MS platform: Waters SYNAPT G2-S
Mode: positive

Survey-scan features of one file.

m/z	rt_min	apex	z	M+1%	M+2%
477.103	3.88	1.5e3	1	33	-
343.222	3.88	8.2e2	-	-	-
229.123	3.88	7.2e2	-	-	-
309.168	3.88	6.6e2	-	-	-
201.128	3.88	6.6e2	-	-	-
287.125	3.88	5.5e2	-	-	-
309.108	3.88	5.3e2	-	-	-
265.106	3.88	5.2e2	-	-	-
443.132	3.88	5.0e2	-	-	-
262.106	3.88	4.6e2	-	-	-
263.128	3.90	2.1e3	1	20	-
376.270	3.90	1.8e3	-	-	-
582.218	3.90	1.2e3	-	-	-
217.122	3.90	1.1e3	-	-	-
245.117	3.90	1.1e3	-	-	-
370.222	3.90	1.1e3	-	-	-
139.076	3.90	1.0e3	-	-	-
266.140	3.90	9.3e2	-	-	-
398.256	3.90	6.8e2	-	-	-
458.172	3.90	5.9e2	-	-	-
197.117	3.90	5.6e2	-	-	-
385.151	3.90	5.2e2	-	-	-
357.088	3.92	1.9e3	1	13	-
516.248	3.92	1.7e3	1	30	-
416.265	3.92	1.5e3	-	-	-
344.243	3.92	6.2e2	-	-	-
357.213	3.92	5.2e2	-	-	-
177.164	3.92	5.1e2	-	-	-
538.235	3.94	5.6e2	-	-	-
253.154	3.94	5.6e2	-	-	-
461.108	3.95	8.5e2	-	-	-
285.076	3.95	8.2e2	-	-	-
538.227	3.95	4.2e2	-	-	-
284.114	3.97	1.3e3	1	21	17
395.166	3.97	8.4e2	-	-	-
277.142	3.97	8.2e2	-	-	-
249.147	3.99	2.6e3	1	14	-
137.060	3.99	7.6e2	-	-	-
155.070	3.99	5.0e2	-	-	-
288.070	4.00	1.1e3	-	-	-
